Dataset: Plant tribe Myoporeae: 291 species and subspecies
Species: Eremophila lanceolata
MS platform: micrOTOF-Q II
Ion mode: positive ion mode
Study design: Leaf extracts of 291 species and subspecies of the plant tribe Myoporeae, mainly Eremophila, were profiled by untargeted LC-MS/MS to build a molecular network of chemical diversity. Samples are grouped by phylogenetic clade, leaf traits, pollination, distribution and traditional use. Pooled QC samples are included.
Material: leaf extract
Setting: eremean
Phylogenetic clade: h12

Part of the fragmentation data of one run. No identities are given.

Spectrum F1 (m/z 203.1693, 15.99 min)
67.054 23
68.058 5
69.070 19
77.036 11
79.055 21
81.070 36
91.053 45
93.070 24
95.086 25
105.070 100
106.075 9
107.082 14
109.102 17
110.101 6
117.069 10
119.086 50
120.089 7
121.104 21
123.115 5
131.084 16
132.091 5
133.100 35
134.111 6
135.115 6
145.104 16
147.116 50
148.121 7
159.116 6
161.131 19
173.133 5
175.148 6

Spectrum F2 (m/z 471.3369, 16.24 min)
96.100 56
163.159 78
205.159 74
207.163 49
235.170 100
237.174 55

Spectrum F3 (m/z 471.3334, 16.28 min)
175.144 29
178.178 30
191.187 42
235.172 52
236.215 36
425.337 100
469.360 36

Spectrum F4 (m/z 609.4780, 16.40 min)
81.071 24
95.087 15
109.102 11
119.089 7
121.099 8
123.116 8
133.099 9
135.115 10
147.114 8
149.132 11
155.105 7
167.105 13
173.132 8
177.187 9
193.169 10
194.161 8
235.196 7
273.217 7
285.233 7
287.243 18
290.249 6
305.249 15
353.290 7
357.280 9
379.299 13
381.336 13
385.315 9
399.329 9
399.391 7
407.335 12
573.462 100
574.472 44
575.507 8
591.475 29
592.480 29
609.481 60

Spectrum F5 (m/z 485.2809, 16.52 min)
81.069 3
83.086 4
93.069 7
95.086 10
109.102 3
123.117 6
133.102 15
147.046 6
147.118 7
153.130 3
153.160 3
159.128 4
161.132 5
165.054 2
171.139 3
175.143 3
189.164 2
195.135 5
209.156 7
243.166 4
247.169 3
257.187 6
258.192 3
285.216 4
303.233 100
304.238 27
305.235 6
440.353 2

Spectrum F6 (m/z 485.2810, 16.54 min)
81.069 2
91.052 3
93.071 7
95.085 12
105.069 3
109.105 4
119.084 4
133.101 14
134.099 3
145.103 3
147.041 5
147.114 7
147.152 3
153.127 4
159.115 3
161.133 4
187.146 2
189.129 2
189.160 4
190.165 2
195.137 4
207.143 2
209.151 7
210.179 2
215.200 2
221.147 2
223.165 5
231.059 2
233.149 3
243.167 2
257.193 5
285.217 6
303.232 100
304.240 20
305.258 3

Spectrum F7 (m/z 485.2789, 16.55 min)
81.066 3
93.071 9
95.086 9
107.085 4
109.103 4
116.078 3
119.083 3
123.123 3
133.103 15
135.111 4
143.104 3
147.046 7
147.114 6
153.130 2
157.122 2
159.124 3
161.133 10
165.062 3
173.132 2
181.142 3
195.131 3
207.136 3
209.149 7
215.144 3
221.152 3
229.216 3
247.165 3
257.187 9
261.191 3
285.232 4
303.231 100
304.233 26

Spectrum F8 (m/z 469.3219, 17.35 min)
145.103 30
189.161 37
233.150 57
235.175 54
423.326 100
424.320 33

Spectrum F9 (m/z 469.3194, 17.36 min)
107.082 13
119.083 16
175.145 24
177.144 15
187.145 14
189.167 56
205.162 19
207.171 47
217.156 32
218.165 13
233.155 39
234.152 20
235.173 32
272.212 14
317.221 21
405.309 18
423.322 100
424.320 29
451.302 12
451.358 16

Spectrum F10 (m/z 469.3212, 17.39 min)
105.068 6
109.106 5
133.100 12
149.133 7
173.132 5
175.147 6
177.123 11
187.151 16
189.163 32
190.168 7
191.143 10
191.177 7
205.158 19
206.161 6
207.180 12
217.161 25
218.169 9
233.154 35
235.169 33
236.171 9
245.188 6
249.177 7
253.212 7
271.206 7
275.149 6
317.215 13
368.374 5
405.319 21
406.323 6
423.326 100
424.326 26
451.320 10

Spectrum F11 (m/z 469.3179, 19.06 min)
81.075 6
109.104 7
119.083 5
145.094 5
149.091 6
175.145 15
177.162 5
179.180 5
189.165 5
191.171 5
205.163 9
207.177 24
208.173 6
233.155 100
234.159 13
234.223 5
235.166 8
423.322 11
425.341 9

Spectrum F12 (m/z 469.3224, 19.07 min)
109.100 5
121.104 4
133.098 4
134.112 4
135.118 5
151.110 5
161.107 4
165.124 5
177.158 7
189.170 9
193.155 5
201.161 5
205.158 5
207.176 13
215.170 4
217.167 5
217.207 5
233.151 100
234.157 12
235.162 6
270.160 4
423.325 11
425.389 4
451.400 4

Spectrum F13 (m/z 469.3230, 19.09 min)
119.085 8
133.106 4
149.142 6
175.148 8
177.178 6
187.152 5
189.163 6
193.138 4
205.154 12
207.174 21
208.184 6
213.170 4
217.161 4
219.184 4
231.177 5
233.153 100
234.160 15
235.170 6
241.182 4
263.169 6
406.319 4
423.324 12
423.507 4
424.329 10
425.331 4
451.321 9
452.353 6
469.328 10

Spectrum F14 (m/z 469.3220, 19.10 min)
95.086 5
105.066 5
107.086 4
133.100 4
137.091 5
145.103 4
149.135 5
163.144 5
165.137 4
175.142 12
177.165 11
178.170 5
187.151 10
189.163 13
193.144 4
201.151 4
203.218 4
205.155 8
207.174 22
215.138 4
217.152 4
219.173 4
231.173 4
233.153 100
233.228 5
234.156 10
249.181 5
311.224 4
315.214 5
409.352 4
423.321 20
424.317 5
424.359 5
425.334 6

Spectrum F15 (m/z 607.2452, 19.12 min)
547.244 5
607.250 100

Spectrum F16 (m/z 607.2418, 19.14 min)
145.092 39
380.418 38
547.244 100
548.252 51
579.266 75

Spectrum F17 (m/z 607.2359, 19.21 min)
436.295 74
547.246 74
547.313 72
548.238 67
579.244 62
579.304 100

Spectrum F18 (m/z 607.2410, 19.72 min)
417.284 38
418.292 29
419.324 28
435.292 84
436.295 46
547.258 77
548.242 44
591.397 28
605.425 100

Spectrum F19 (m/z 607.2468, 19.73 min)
231.218 5
373.056 5
417.268 7
435.292 13
547.233 9
547.300 10
548.229 11
579.278 5
605.391 14
605.424 12
607.255 100

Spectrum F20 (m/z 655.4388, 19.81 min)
131.083 13
133.102 7
277.220 6
287.265 8
291.271 6
301.213 100
302.230 22
303.229 36
304.233 15
317.222 9
319.227 18
319.358 6
320.221 10
320.266 7
321.220 6
335.229 10
353.223 7
420.881 6
619.463 8
619.531 6
620.440 6
637.434 7

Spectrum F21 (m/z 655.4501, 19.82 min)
91.061 4
131.088 4
133.100 8
150.166 5
283.201 5
287.228 4
301.216 100
301.349 4
302.219 24
303.230 27
304.236 4
317.207 7
319.224 26
320.230 7
321.231 4
335.234 4
353.237 5
363.207 5
619.449 7
620.444 6
637.437 4
640.414 4

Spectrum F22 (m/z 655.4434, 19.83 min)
80.056 3
119.085 5
131.092 3
133.100 5
149.095 5
153.135 4
273.217 3
283.207 3
284.213 4
285.222 5
301.216 100
302.216 14
303.232 19
304.235 4
317.204 5
319.221 16
335.217 4
363.219 3
619.434 6
639.524 3

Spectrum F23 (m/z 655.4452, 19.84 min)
131.084 8
133.100 6
153.128 6
159.121 4
233.155 4
257.224 5
283.204 7
285.223 5
299.197 5
301.214 100
302.214 22
303.230 22
304.240 8
317.217 6
319.227 23
326.268 4
335.205 4
335.268 4
345.203 4
619.426 9
620.443 5
621.448 5
637.409 4
638.482 4

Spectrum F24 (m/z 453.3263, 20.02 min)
107.083 29
109.100 27
119.086 23
121.100 38
133.102 22
135.118 10
145.101 10
147.116 17
149.098 10
149.128 14
159.117 13
161.133 21
163.112 36
175.147 10
177.167 19
187.151 31
189.163 66
191.175 18
201.165 77
203.177 13
205.162 24
213.162 10
215.179 17
217.159 10
219.175 100
220.177 19
227.183 14
229.197 18
235.169 28
243.200 10
247.168 24
285.186 11
407.328 39
408.335 12
435.327 37
436.331 20

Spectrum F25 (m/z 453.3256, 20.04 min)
95.086 27
107.084 22
109.102 14
111.082 11
119.086 26
121.102 29
133.100 24
135.117 13
137.095 11
147.117 13
149.132 30
159.114 14
161.135 11
163.110 22
163.148 19
175.151 19
177.131 19
177.163 26
187.145 29
189.164 62
191.180 18
201.166 80
202.166 15
203.177 21
205.159 35
207.175 16
215.175 17
219.175 100
220.179 12
229.197 14
235.174 28
247.172 25
389.317 13
407.329 52
408.336 21
435.333 31

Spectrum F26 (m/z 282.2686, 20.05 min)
67.053 15
69.070 100
71.049 9
71.085 33
72.047 11
72.087 6
79.060 6
81.069 31
83.047 9
83.086 56
84.092 8
85.100 12
86.058 23
86.094 7
93.071 30
95.087 24
96.085 9
97.064 30
97.101 51
100.075 40
107.083 21
109.102 13
111.083 17
111.115 17
114.093 35
121.100 18
123.121 7
125.098 9
128.107 12
135.120 20
139.109 6
149.132 14
163.152 6
167.110 5
240.268 6
265.267 6

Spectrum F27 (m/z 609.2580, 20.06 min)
146.030 6
287.235 7
303.252 5
591.262 12
607.279 4
609.264 100

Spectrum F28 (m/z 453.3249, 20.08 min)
81.068 16
95.083 23
107.086 14
109.101 19
119.087 27
121.101 28
133.102 16
135.119 14
145.100 13
149.131 42
159.121 13
161.130 15
163.110 22
163.151 16
173.130 19
175.150 26
177.163 34
187.149 29
189.166 60
191.179 14
201.162 90
202.165 11
203.172 20
205.157 30
207.171 16
213.160 11
215.180 13
219.177 100
220.182 15
231.176 12
235.171 31
247.168 37
407.327 51
408.338 25
435.323 38
436.334 12

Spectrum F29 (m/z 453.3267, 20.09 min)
95.086 20
107.084 17
109.101 21
119.086 18
121.102 21
133.099 28
135.118 14
145.100 12
149.132 19
159.117 11
161.130 19
163.109 20
163.150 12
175.146 25
177.131 16
177.157 15
187.147 45
188.156 14
189.162 54
201.162 71
202.173 14
203.177 15
205.157 31
207.171 12
215.177 12
219.174 100
220.180 19
229.208 15
233.198 14
235.169 22
247.172 29
389.315 13
407.328 50
408.335 14
435.328 21
453.327 17

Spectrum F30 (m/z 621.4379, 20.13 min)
91.072 6
95.083 9
131.083 8
133.103 7
145.113 5
153.126 11
271.206 8
287.208 5
301.221 20
303.233 100
304.234 31
320.220 6
603.436 25
604.425 8
604.571 8
605.497 5
619.465 6

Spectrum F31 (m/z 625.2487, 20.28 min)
301.221 33
303.230 100
465.277 30
539.305 36
566.260 38
608.250 52

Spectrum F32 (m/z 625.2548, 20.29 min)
148.109 56
303.227 100
303.296 72
304.231 64
521.253 51
535.756 62
538.259 89
538.320 67
565.241 80
565.335 72
566.249 79
581.264 54
608.260 66
608.378 52

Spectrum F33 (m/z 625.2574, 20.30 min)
147.116 2
153.133 3
303.248 5
522.247 3
524.217 2
536.250 3
538.248 7
565.237 4
566.246 6
581.280 3
608.273 3
608.329 4
625.266 100

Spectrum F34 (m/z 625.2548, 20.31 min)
287.238 33
301.234 30
303.231 53
304.229 27
319.220 27
521.327 34
522.269 49
536.234 32
538.243 100
539.251 37
565.251 86
566.269 45
567.270 28
581.279 41
607.280 39
608.251 93
608.353 44
609.260 35

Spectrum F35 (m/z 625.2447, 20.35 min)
81.069 21
159.126 22
303.221 38
304.237 22
392.349 19
492.217 25
504.247 23
521.239 24
537.241 33
538.258 100
539.254 25
565.244 56
566.244 37
567.249 19
581.264 27
581.306 31
607.260 46
608.258 30
608.361 40
609.276 20

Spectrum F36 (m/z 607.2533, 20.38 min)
122.099 6
131.090 5
268.226 5
285.251 6
303.234 7
304.263 10
547.243 5
590.818 5
605.432 6
607.258 100

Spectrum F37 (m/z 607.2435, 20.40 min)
303.225 100
317.296 27
354.869 24
537.988 27

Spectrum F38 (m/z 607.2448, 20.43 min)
301.223 5
303.234 12
547.305 11
590.555 4
607.252 100

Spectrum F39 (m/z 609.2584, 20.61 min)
515.258 34
549.285 39
589.459 37
591.257 100
592.228 43

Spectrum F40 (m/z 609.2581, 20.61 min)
123.117 15
239.159 16
305.295 16
504.264 15
531.257 23
560.214 15
591.265 100
592.257 33
